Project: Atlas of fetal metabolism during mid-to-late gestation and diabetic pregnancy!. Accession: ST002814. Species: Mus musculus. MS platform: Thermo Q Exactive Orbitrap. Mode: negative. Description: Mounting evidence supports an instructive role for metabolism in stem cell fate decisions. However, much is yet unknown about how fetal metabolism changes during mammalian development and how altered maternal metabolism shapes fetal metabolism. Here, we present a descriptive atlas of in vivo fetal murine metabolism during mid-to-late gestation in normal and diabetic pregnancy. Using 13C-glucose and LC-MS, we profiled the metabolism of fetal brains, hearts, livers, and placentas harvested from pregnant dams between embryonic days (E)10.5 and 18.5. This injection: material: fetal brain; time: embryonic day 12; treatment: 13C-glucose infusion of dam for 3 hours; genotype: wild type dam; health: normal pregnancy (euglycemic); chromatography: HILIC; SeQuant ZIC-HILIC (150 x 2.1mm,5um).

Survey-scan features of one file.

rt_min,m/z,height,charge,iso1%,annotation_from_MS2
1.63,280.263,1.7e8,1,20,
1.63,278.247,2.0e7,1,18,
1.63,205.158,8.8e6,1,13,
1.63,282.279,5.2e6,1,19,
1.63,199.169,2.4e6,1,14,
1.63,342.263,2.0e6,1,22,
1.63,324.252,1.1e6,1,22,
1.63,385.176,1.1e6,1,23,
1.63,292.226,1.1e6,1,21,
1.63,296.258,8.7e5,1,22,
1.63,185.153,7.9e5,-,-,
1.63,265.106,7.5e5,1,18,
1.63,385.163,6.7e5,1,23,
1.63,213.184,5.8e5,-,-,
1.63,269.138,4.6e5,-,-,
1.63,70.066,3.8e5,-,-,
1.63,283.228,3.3e5,-,-,
1.63,313.236,2.7e5,-,-,
1.63,197.153,2.3e5,-,-,
1.67,254.247,8.6e6,1,20,
1.67,157.121,5.8e6,1,10,
1.67,171.137,4.7e6,1,11,
1.67,280.315,1.2e6,1,18,
1.67,314.268,8.8e5,1,25,
1.67,226.216,6.3e5,-,-,
1.67,310.237,5.9e5,1,17,
1.67,280.207,5.5e5,-,-,
1.67,355.166,4.1e5,-,-,
1.67,253.143,3.9e5,-,-,
1.67,211.132,3.7e5,-,-,
1.67,294.242,3.6e5,-,-,
1.67,280.384,3.6e5,-,-,
1.67,340.247,2.6e5,-,-,
1.67,280.288,2.5e5,-,-,
1.72,417.153,2.5e6,1,24,
1.72,312.253,7.5e5,1,20,
1.72,155.106,7.3e5,-,-,
1.72,401.158,4.6e5,1,29,
1.72,500.275,4.0e5,1,31,
1.72,720.893,3.4e5,2,69,
1.72,582.337,2.5e5,-,-,
1.77,143.106,1.5e7,1,8,
1.77,233.075,1.7e6,2,17,
1.77,165.039,1.3e6,-,-,
1.77,467.157,5.3e5,1,22,
1.77,584.353,5.2e5,1,30,
1.77,328.247,4.4e5,-,-,
1.77,141.090,4.3e5,-,-,
1.77,452.275,2.5e5,-,-,
1.82,163.075,2.0e6,-,-,
1.82,556.322,1.6e6,1,30,
1.82,148.951,1.2e6,-,-,
1.82,202.053,9.8e5,-,-,
1.82,431.132,3.5e5,-,-,
1.82,242.174,2.8e5,-,-,
1.82,280.140,2.4e5,-,-,
1.87,129.090,3.1e6,1,7,
1.87,239.175,9.5e5,1,12,
1.87,170.117,5.3e5,1,12,
1.87,232.067,2.6e5,-,-,
1.92,227.175,3.7e5,-,-,
1.92,171.101,3.5e5,-,-,
1.92,188.037,3.2e5,-,-,
1.97,115.075,1.4e7,1,5,
1.97,129.054,6.0e6,1,6,
1.97,273.126,3.1e6,-,-,
1.97,190.143,2.2e6,1,10,
1.97,207.010,5.3e5,-,-,
1.97,157.085,4.2e5,-,-,
1.97,159.101,3.4e5,-,-,
2.01,135.043,1.4e7,1,8,
2.01,199.143,8.0e6,1,10,
2.01,112.984,2.5e6,-,-,
2.01,254.115,9.3e5,-,-,
2.01,202.107,7.5e5,-,-,
2.01,236.091,7.4e5,-,-,
2.01,181.133,6.3e5,-,-,
2.01,243.158,3.4e5,-,-,
2.01,239.101,2.8e5,-,-,
2.12,101.059,1.0e6,1,5,
2.12,190.052,5.6e5,-,-,
2.12,103.038,5.5e5,-,-,
2.17,186.112,4.1e5,-,-,
2.17,115.038,3.9e5,-,-,
2.17,179.010,2.8e5,-,-,
2.23,148.999,1.6e6,1,4,
2.23,91.020,3.6e5,-,-,
2.33,121.013,1.2e6,1,7,
2.33,120.992,6.1e5,1,8,
2.33,134.045,4.2e5,-,-,
2.38,121.028,1.0e8,1,8,
2.38,77.038,2.6e5,-,-,
2.43,121.014,1.1e6,1,7,
2.43,121.023,6.9e5,-,-,
2.43,121.010,2.6e5,-,-,
2.48,121.043,1.0e6,1,8,
2.48,120.992,4.6e5,-,-,
2.48,121.062,3.0e5,-,-,
2.59,117.054,5.2e5,-,-,
2.59,121.064,3.8e5,-,-,
2.59,125.034,3.1e5,1,15,
2.64,120.992,4.9e5,-,-,
2.70,166.052,3.1e6,-,-,
2.70,87.043,6.0e5,-,-,
2.70,194.011,3.3e5,1,12,
2.96,133.990,3.9e5,-,-,
2.96,217.002,3.6e5,1,5,
3.22,166.052,2.8e6,-,-,
3.22,437.211,7.4e5,1,20,
3.27,218.102,8.8e6,1,9,
3.32,111.018,1.6e6,1,9,
3.38,87.007,4.3e5,-,-,
3.59,130.049,6.7e5,1,8,
3.59,117.017,6.5e5,1,5,
3.59,161.007,2.5e5,1,5,
3.64,189.002,9.3e5,1,6,
3.64,356.027,4.2e5,1,14,
3.64,379.013,3.3e5,1,14,
3.64,385.126,2.6e5,1,17,
3.70,166.016,4.3e6,1,8,
3.70,89.023,1.3e6,-,-,
3.70,134.045,3.9e5,1,9,
3.75,92.033,3.6e5,-,-,
3.80,90.026,6.4e5,-,-,
3.85,181.049,1.0e6,1,9,
3.91,92.033,1.8e7,-,-,
3.91,160.060,8.9e5,1,9,
3.91,196.027,5.3e5,1,9,
3.96,164.070,6.2e6,1,9,
3.96,89.013,7.3e5,1,5,
3.96,178.016,6.4e5,1,8,
3.96,89.000,4.0e5,-,-,
4.01,89.023,8.6e7,1,0,
4.01,92.033,4.7e7,1,0,
4.01,90.026,1.3e7,1,1,
4.07,187.040,1.9e6,-,-,
4.07,190.050,1.9e6,1,17,
4.07,89.013,1.2e6,1,3,
4.07,89.025,6.6e5,1,3,
4.07,188.043,6.2e5,-,-,
4.07,186.044,5.2e5,-,-,
4.07,189.047,4.8e5,-,-,
4.07,193.060,4.7e5,-,-,
4.07,189.054,4.6e5,1,18,
4.07,92.041,3.1e5,-,-,
4.07,92.056,2.7e5,-,-,
4.12,90.026,1.5e7,1,1,
4.12,103.038,1.4e6,-,-,
4.12,89.031,1.2e6,1,8,
4.12,89.000,6.9e5,-,-,
4.12,92.042,6.4e5,-,-,
4.12,89.046,3.7e5,-,-,
4.12,92.009,3.5e5,-,-,
4.17,89.032,7.4e5,1,13,
4.17,89.045,5.3e5,1,13,
4.22,89.023,8.5e7,-,-,
4.22,166.052,3.2e6,-,-,
4.22,135.064,8.5e5,1,5,
4.28,89.014,9.7e5,-,-,
4.28,92.023,5.2e5,-,-,
4.28,89.001,3.3e5,-,-,
4.33,92.043,3.9e5,-,-,
4.44,152.000,4.7e6,1,3,
4.44,193.070,9.1e5,1,7,
4.49,130.085,7.4e6,1,6,
4.49,128.033,1.6e6,1,12,
4.54,217.081,3.5e5,-,-,
4.60,146.964,5.6e5,-,-,
4.60,158.117,2.7e5,1,16,
4.60,204.085,2.7e5,1,9,
4.65,160.096,4.8e5,1,7,
4.65,173.007,3.3e5,1,7,
4.65,103.013,3.2e5,1,7,
4.71,202.107,3.4e5,1,18,
4.71,264.107,2.7e5,1,20,
4.76,155.008,5.1e5,-,-,
4.82,187.071,4.5e5,1,8,
4.87,178.070,1.4e6,1,6,
4.87,116.070,1.2e6,1,5,
4.87,144.028,4.6e5,1,7,
4.92,146.044,8.4e6,1,7,
4.92,116.033,2.9e5,1,6,
4.97,129.017,5.4e5,-,-,
5.03,189.039,3.8e5,1,7,
5.08,203.081,1.9e6,-,-,
5.08,124.990,1.3e6,1,2,
5.18,199.036,2.5e7,1,5,
5.23,399.080,3.1e6,1,11,
5.23,389.047,7.6e5,1,15,
5.23,221.018,4.3e5,1,5,
5.23,373.001,4.1e5,1,11,
5.29,391.063,1.4e6,1,13,
5.29,421.062,3.1e5,1,12,
5.29,410.123,2.7e5,1,16,
5.34,383.044,8.0e5,1,14,
5.39,191.018,1.2e7,1,7,
5.39,129.017,5.1e6,1,5,
5.49,163.059,7.9e5,1,6,
5.49,294.992,4.9e5,1,6,
5.49,171.064,3.2e5,1,9,
5.49,372.968,2.6e5,1,14,
5.55,116.070,4.8e6,1,5,
5.55,94.979,1.8e6,-,-,
5.55,152.994,2.6e5,-,-,
5.55,187.096,2.5e5,1,11,
5.55,376.116,2.4e5,1,14,
5.60,243.061,9.4e5,1,11,
5.76,105.018,2.5e5,-,-,
5.82,172.956,3.5e5,-,-,
5.82,254.014,2.6e5,1,8,
5.92,270.064,8.0e5,-,-,
5.98,114.054,8.0e6,1,7,
5.98,180.065,5.2e6,1,10,
5.98,383.120,5.6e5,1,21,Tyrosine; C9H11NO3 [2M+Na-2H]-
5.98,202.047,4.6e5,1,10,
5.98,391.152,4.4e5,1,18,
5.98,354.030,3.0e5,1,12,
6.03,166.052,2.4e6,-,-,
6.08,139.041,7.0e5,-,-,
6.08,151.059,3.2e5,1,7,
6.08,138.038,3.2e5,-,-,
6.14,164.037,3.8e5,-,-,
6.14,341.170,2.8e5,1,17,
6.19,287.050,2.4e6,1,12,
6.19,111.018,3.5e5,1,6,
6.19,362.101,3.2e5,1,16,
6.24,94.979,1.9e6,-,-,
6.24,163.023,1.3e6,1,5,
6.24,173.091,1.0e6,1,7,
6.24,133.012,6.4e5,1,4,
6.24,383.112,4.8e5,1,19,C14H20N6O5S [M-H]-
6.24,103.002,3.3e5,-,-,
6.29,222.097,2.7e6,1,9,
6.29,101.023,1.7e6,1,4,
6.29,181.027,2.9e5,-,-,
6.34,135.028,2.1e7,1,5,
6.34,327.055,7.1e5,1,11,
6.39,245.042,1.5e6,1,7,
6.39,96.968,1.1e6,-,-,
6.39,167.019,8.2e5,1,6,
6.39,279.051,8.2e5,1,9,
6.39,211.000,4.4e5,1,8,
6.39,303.056,2.8e5,-,-,
6.50,270.944,5.2e5,1,7,
6.50,196.073,4.8e5,1,7,
6.56,165.039,1.2e6,1,6,
6.56,320.090,9.1e5,1,11,
6.56,272.053,4.5e5,1,8,
6.56,215.031,3.6e5,1,18,
6.56,179.054,2.6e5,1,6,
6.61,96.968,6.7e6,1,1,
6.61,246.056,5.9e5,1,8,
6.61,208.984,5.1e5,1,6,
6.61,160.840,3.8e5,-,-,
6.61,189.002,3.4e5,1,7,
6.66,226.995,5.1e6,1,7,
6.66,197.806,1.3e6,-,-,
6.66,195.809,1.0e6,-,-,
6.66,145.012,8.0e5,1,6,
6.66,199.803,6.5e5,-,-,
6.66,226.011,4.3e5,1,9,
6.66,162.837,4.1e5,-,-,
6.66,210.930,3.7e5,-,-,
6.71,208.933,9.1e5,-,-,
6.71,115.002,4.7e5,1,4,
6.77,242.032,5.4e6,1,6,
6.77,217.047,6.8e5,1,14,
6.77,192.050,6.3e5,1,8,
6.82,118.049,3.9e6,1,4,
6.82,157.035,4.1e5,-,-,
6.82,181.070,2.9e5,1,12,
6.88,195.049,1.3e7,1,7,
6.88,166.052,1.8e6,-,-,
6.88,275.053,5.7e5,1,11,
6.88,387.076,3.5e5,1,16,
6.93,271.003,8.0e5,-,-,
6.93,115.002,5.5e5,-,-,
6.93,381.070,2.7e5,1,12,
6.93,297.971,2.7e5,-,-,
6.98,190.031,2.7e5,-,-,
7.03,364.090,6.8e5,1,14,
7.09,79.955,1.1e6,-,-,
7.09,749.077,3.4e5,1,24,
7.09,874.091,3.1e5,1,39,
7.14,123.990,2.3e6,1,2,
7.14,499.048,1.8e6,1,12,
7.14,124.009,8.4e5,1,14,
7.14,124.018,6.8e5,1,8,
7.14,124.041,6.8e5,-,-,
7.14,123.996,6.0e5,-,-,
7.14,624.062,6.0e5,1,16,
7.14,163.998,3.8e5,-,-,
7.14,335.093,2.5e5,-,-,
7.19,124.005,2.2e8,1,0,
7.19,249.020,2.5e7,1,4,
7.19,318.094,7.2e6,1,10,
7.19,125.009,4.6e6,-,-,
7.19,171.005,4.0e6,1,3,
7.19,381.108,3.1e6,1,9,
7.19,125.005,1.4e6,-,-,
7.19,130.049,9.1e5,1,5,
7.19,256.094,6.8e5,1,9,
7.19,125.003,6.7e5,-,-,
7.19,506.121,4.9e5,1,13,
7.19,197.020,4.7e5,-,-,
7.19,374.034,2.7e5,-,-,
7.19,304.069,2.6e5,1,30,
7.24,88.039,8.5e6,1,7,
7.24,123.991,2.1e6,1,3,
7.24,505.103,5.6e5,1,11,
7.24,123.999,5.4e5,-,-,
7.24,124.025,2.9e5,-,-,
7.24,630.117,2.9e5,-,-,
7.28,316.032,2.3e6,1,8,
7.28,91.049,1.3e6,-,-,
7.28,124.043,8.3e5,-,-,
7.28,123.970,5.9e5,-,-,
7.28,298.022,5.9e5,-,-,
7.28,124.024,4.4e5,-,-,
7.28,254.014,4.3e5,-,-,
7.28,387.163,3.6e5,-,-,
7.33,88.039,1.1e7,1,5,
7.33,130.060,9.8e6,1,4,
7.33,300.038,5.2e6,1,9,
7.33,359.041,9.8e5,1,15,
7.33,174.997,4.1e5,-,-,
7.33,787.112,3.2e5,1,35,
7.33,358.044,2.9e5,-,-,
7.33,123.986,2.6e5,-,-,
7.39,175.023,4.4e7,1,7,
7.39,174.015,4.7e6,1,6,
7.39,351.055,1.9e6,1,12,
7.39,346.054,1.1e6,1,15,
7.39,124.021,1.1e6,-,-,
7.39,115.002,6.1e5,-,-,
7.39,173.007,4.4e5,-,-,
7.39,148.070,4.2e5,-,-,
7.39,190.034,2.7e5,-,-,
7.39,665.108,2.4e5,1,55,
7.39,511.158,2.3e5,-,-,
7.44,145.060,1.3e7,1,13,
7.44,662.098,2.6e6,1,31,
7.44,367.049,1.1e6,1,14,
7.44,108.011,6.2e5,-,-,
7.44,379.067,3.6e5,1,17,
7.44,127.049,3.2e5,1,14,
7.44,540.051,3.2e5,1,28,
7.49,131.044,2.8e6,-,-,
7.49,165.017,2.5e6,1,8,
7.49,371.081,1.1e6,1,14,
7.55,385.060,3.0e5,1,16,
7.55,175.047,2.7e5,-,-,
7.60,431.088,7.0e5,1,16,
7.60,218.065,4.7e5,-,-,
7.65,96.968,3.3e6,-,-,
7.65,154.060,1.1e6,1,8,
7.65,338.071,4.1e5,1,38,
7.70,146.044,3.5e7,-,-,
7.70,306.075,5.8e6,1,9,
7.70,286.059,1.6e6,1,29,
7.70,292.079,1.2e6,-,-,
7.70,289.069,2.9e5,1,27,
7.70,151.061,2.6e5,-,-,
7.75,188.055,2.4e6,1,12,
7.75,307.071,5.4e5,-,-,
7.75,231.061,5.1e5,1,13,
7.80,214.047,8.0e6,1,5,
7.80,146.025,6.2e5,-,-,
7.80,261.071,5.6e5,1,15,
7.80,161.044,5.1e5,1,10,
7.80,146.090,2.9e5,-,-,
7.85,146.044,6.3e7,-,-,
7.85,148.051,2.6e7,-,-,
7.85,96.968,2.0e7,-,-,
7.85,147.047,2.0e7,-,-,
7.85,149.054,7.8e6,-,-,
7.85,150.057,3.0e6,1,16,
7.85,128.033,2.7e6,-,-,
7.85,102.054,2.0e6,-,-,
7.85,104.034,9.3e5,1,13,
7.85,103.058,7.5e5,-,-,
7.85,104.061,4.0e5,-,-,
7.85,397.112,3.8e5,1,14,
7.90,244.058,3.1e7,1,6,
7.90,182.057,7.0e6,1,5,
7.90,329.110,2.0e6,-,-,
7.90,122.983,1.4e6,-,-,
7.90,78.957,1.3e6,-,-,
7.90,331.117,9.2e5,1,33,
7.90,427.122,9.2e5,1,12,
7.90,130.040,8.8e5,-,-,
7.90,225.063,7.8e5,1,6,
7.90,152.010,7.7e5,-,-,
7.90,330.113,7.4e5,-,-,
7.90,129.037,7.4e5,-,-,
7.90,146.063,7.3e5,-,-,
7.90,280.034,7.2e5,-,-,
7.90,135.038,5.2e5,-,-,
7.90,168.041,5.1e5,-,-,
7.90,146.039,4.7e5,-,-,
